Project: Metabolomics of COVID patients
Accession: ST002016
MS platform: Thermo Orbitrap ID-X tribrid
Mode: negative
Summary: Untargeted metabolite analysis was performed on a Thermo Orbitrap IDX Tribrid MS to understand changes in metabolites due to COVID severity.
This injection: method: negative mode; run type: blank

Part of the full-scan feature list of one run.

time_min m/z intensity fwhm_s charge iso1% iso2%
13.10 166.9888 2.6e4 154 - - -
13.10 101.9279 1.7e4 11 - - -
13.10 271.2217 1.5e4 9 - - -
13.10 132.8649 1.5e4 3 - - -
13.11 99.9252 5.9e4 5 - - -
13.11 116.9277 2.3e4 6 - - -
13.11 159.9783 1.9e4 16 - - -
13.11 409.0016 1.8e4 10 - - -
13.11 431.0046 1.6e4 13 - - -
13.11 248.9735 1.4e4 5 - - -
13.11 116.9280 2.6e4 4 - - -
13.11 510.1937 1.6e4 8 - - -
13.11 217.1032 1.6e4 6 - - -
13.11 357.0079 1.3e4 3 - - -
13.12 150.9310 2.0e4 4 - - -
13.12 392.9892 1.3e4 4 - - -
13.13 372.9823 1.9e4 26 - - -
13.14 400.9961 3.2e4 120 - - -
13.14 430.8521 1.9e4 21 - - -
13.14 353.1924 1.8e4 7 - - -
13.14 253.9129 1.7e4 7 - - -
13.14 201.0722 1.6e4 5 - - -
13.14 142.9893 1.6e4 4 - - -
13.14 477.0068 1.6e4 13 - - -
13.14 445.0211 1.4e4 3 - - -
13.14 260.9902 1.9e4 20 - - -
13.14 398.8778 1.7e4 15 - - -
13.14 485.0133 1.6e4 15 - - -
13.14 397.1965 1.4e4 3 - - -
13.15 306.9925 2.1e4 42 - - -
13.15 386.9808 1.8e4 5 - - -
13.15 258.9751 1.7e4 27 - - -
13.15 380.9139 1.6e4 18 - - -
13.16 112.9850 4.7e4 8 - - -
13.16 287.0058 3.2e4 113 - - -
13.16 201.1087 2.2e4 38 - - -
13.16 298.9865 2.2e4 12 - - -
13.16 419.0036 1.9e4 43 - - -
13.16 289.0035 1.9e4 38 - - -
13.16 343.0110 1.9e4 4 - - -
13.16 229.1029 1.6e4 18 - - -
13.16 339.0000 2.2e4 11 - - -
13.16 212.9930 2.1e4 11 - - -
13.16 313.0041 1.8e4 13 - - -
13.16 410.9978 1.5e4 8 - - -
13.17 174.9476 2.0e4 14 - - -
13.17 110.9734 1.9e4 8 - - -
13.17 435.0173 1.5e4 18 - - -
13.18 271.1126 1.8e4 4 - - -
13.18 294.8788 1.4e4 5 - - -
13.18 236.9902 4.6e4 157 - - -
13.18 112.9854 2.5e4 4 - - -
13.18 313.2313 2.1e4 14 - - -
13.18 518.8204 1.7e4 20 - - -
13.18 392.8865 1.7e4 7 - - -
13.18 450.8343 1.6e4 17 - - -
13.18 340.9763 1.5e4 2 - - -
13.18 94.9930 1.4e4 8 - - -
13.19 318.9947 2.4e4 14 - - -
13.19 395.0054 1.9e4 15 - - -
13.19 114.9871 1.9e4 5 - - -
13.19 104.9848 1.7e4 7 - - -
13.19 462.9914 1.7e4 8 - - -
13.19 569.0111 1.5e4 8 - - -
13.19 341.1716 1.4e4 3 - - -
13.19 425.0144 1.3e4 3 - - -
13.20 229.9320 1.7e4 12 - - -
13.20 426.8994 1.6e4 8 - - -
13.20 479.0031 1.5e4 4 - - -
13.21 338.9996 2.3e4 6 - - -
13.21 272.9905 2.5e4 104 - - -
13.21 505.2497 2.1e4 47 - - -
13.21 519.2286 2.1e4 68 - - -
13.21 385.0214 2.0e4 4 - - -
13.21 349.0015 1.9e4 11 - - -
13.21 452.9878 1.6e4 16 - - -
13.21 173.0780 1.6e4 30 - - -
13.22 146.9201 2.4e5 7 - - -
13.22 188.9288 2.0e4 8 - - -
13.22 416.9879 1.5e4 3 - - -
13.22 236.9936 1.3e4 6 - - -
13.23 297.0099 2.4e4 145 - - -
13.23 268.9993 1.4e4 3 - - -
13.23 134.8917 3.8e4 91 - - -
13.23 114.9869 2.0e4 5 - - -
13.23 325.8989 1.8e4 19 - - -
13.23 374.9984 1.8e4 11 - - -
13.23 143.0681 1.5e4 11 - - -
13.23 394.9858 1.4e4 4 - - -
13.24 368.9905 3.2e4 47 - - -
13.24 266.1453 2.5e4 133 - - -
13.24 448.9948 1.4e4 5 - - -
13.25 128.9929 1.9e4 5 - - -
13.25 97.0638 1.8e4 7 - - -
13.25 467.0230 1.6e4 3 - - -
13.25 447.8994 1.6e4 3 - - -
13.25 277.1383 1.5e4 12 - - -
13.25 516.9992 1.5e4 4 - - -
13.25 309.0095 1.4e4 5 - - -
13.25 465.0440 1.4e4 5 - - -
